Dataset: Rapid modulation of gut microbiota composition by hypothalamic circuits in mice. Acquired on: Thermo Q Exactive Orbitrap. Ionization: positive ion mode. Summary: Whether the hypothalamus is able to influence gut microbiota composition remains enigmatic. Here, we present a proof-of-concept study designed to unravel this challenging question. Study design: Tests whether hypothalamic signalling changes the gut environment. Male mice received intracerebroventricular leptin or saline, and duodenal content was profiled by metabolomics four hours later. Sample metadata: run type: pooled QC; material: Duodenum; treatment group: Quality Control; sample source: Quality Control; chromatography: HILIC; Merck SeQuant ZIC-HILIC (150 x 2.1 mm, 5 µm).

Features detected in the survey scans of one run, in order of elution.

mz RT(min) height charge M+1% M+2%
160.1263 7.85 2.9e6 - - -
114.0913 7.90 5.3e6 1 7 -
132.1019 7.90 4.2e6 1 7 -
196.0967 7.90 1.9e6 - - -
314.2069 7.90 1.9e6 - - -
207.1127 7.96 2.8e7 - - -
493.2805 7.96 6.0e6 1 31 -
100.0756 7.96 2.8e6 - - -
316.2227 7.96 2.4e6 1 13 -
265.1543 7.96 2.2e6 - - -
328.2226 7.96 1.9e6 1 14 -
81.0448 8.01 1.8e7 - - -
102.0913 8.01 1.8e6 - - -
83.0603 8.06 1.4e8 1 0 -
834.5997 8.06 1.2e7 1 49 27
766.5738 8.06 4.2e6 1 47 -
304.1752 8.06 2.1e6 - - -
202.1800 8.06 2.0e6 - - -
72.0808 8.06 1.8e6 - - -
810.5999 8.12 3.5e7 1 50 14
806.5687 8.12 1.8e7 1 50 -
808.5836 8.12 1.5e7 1 48 -
384.1144 8.12 2.7e6 1 13 -
782.5692 8.18 1.1e8 1 47 -
780.5532 8.18 3.6e6 1 49 -
756.5531 8.23 5.3e6 1 45 -
302.2070 8.23 2.8e6 1 13 -
786.6000 8.29 4.4e7 1 49 14
87.3988 8.29 2.3e6 - - -
166.0862 8.34 1.6e8 1 9 -
758.5693 8.34 9.9e7 1 47 16
120.0807 8.34 2.5e7 1 9 -
176.1133 8.34 1.8e7 - - -
84.2842 8.34 5.5e6 - - -
129.1045 8.34 2.4e6 - - -
734.5690 8.40 2.5e6 1 33 -
105.1102 8.45 9.2e7 1 3 -
104.1097 8.45 2.4e7 1 13 21
207.2060 8.45 2.3e7 - - -
104.1126 8.45 3.9e6 - - -
139.1188 8.50 2.7e7 - - -
104.1105 8.50 1.7e7 - - -
104.1115 8.50 6.2e6 - - -
104.0784 8.50 4.9e6 - - -
60.0810 8.50 3.8e6 1 9 -
132.1063 8.50 2.3e6 - - -
332.2164 8.50 1.8e6 - - -
104.1069 8.56 1.6e9 1 0 -
132.1018 8.56 1.2e9 1 6 -
105.1102 8.56 9.7e7 1 2 -
86.0964 8.56 3.1e7 1 5 -
138.1156 8.56 4.7e6 - - -
133.0989 8.56 4.1e6 - - -
90.0913 8.56 3.1e6 - - -
373.2437 8.56 1.7e6 - - -
114.0661 8.61 9.0e7 1 4 -
204.1229 8.61 8.7e7 1 10 -
159.1126 8.61 3.4e6 - - -
130.0974 8.61 2.6e6 - - -
118.0861 8.61 2.5e6 - - -
240.1016 8.61 1.8e6 - - -
138.0912 8.66 1.0e8 - - -
81.0447 8.66 1.9e7 1 4 -
151.0613 8.66 3.0e6 - - -
813.6837 8.66 2.4e6 1 46 -
366.2017 8.66 2.1e6 - - -
276.1438 8.66 1.9e6 - - -
203.1389 8.72 1.6e7 1 10 -
130.0863 8.72 1.1e7 - - -
229.1544 8.72 3.9e6 1 11 -
703.5746 8.77 9.7e7 1 42 10
146.1175 8.77 6.9e7 1 7 -
133.1052 8.77 3.8e7 - - -
262.1645 8.77 8.2e6 1 13 -
92.1102 8.77 3.3e6 - - -
701.5588 8.77 1.9e6 - - -
237.0867 8.77 1.8e6 - - -
689.5586 8.83 6.9e6 1 41 -
205.0971 8.88 9.8e7 - - -
160.1331 8.88 7.4e6 1 8 -
237.1231 8.88 2.5e6 - - -
416.2497 8.88 2.5e6 - - -
248.1490 8.93 3.3e7 1 12 -
520.3398 8.93 2.8e7 1 26 -
233.1494 8.99 2.1e6 - - -
524.3710 9.04 5.7e7 1 29 5
522.3557 9.04 1.2e7 1 28 -
90.0913 9.04 9.3e6 1 4 -
613.2816 9.04 6.2e6 1 28 8
510.3551 9.04 1.8e6 - - -
496.3398 9.10 3.0e8 1 27 5
83.0604 9.10 1.1e8 - - -
118.0862 9.10 1.1e7 1 5 -
494.3240 9.10 8.7e6 1 26 -
103.0866 9.10 6.4e6 - - -
518.3238 9.10 2.1e6 1 29 -
151.0615 9.15 9.4e6 1 5 3
152.0540 9.15 5.2e6 1 5 -
162.0759 9.15 2.7e6 - - -
482.3601 9.20 2.5e6 - - -
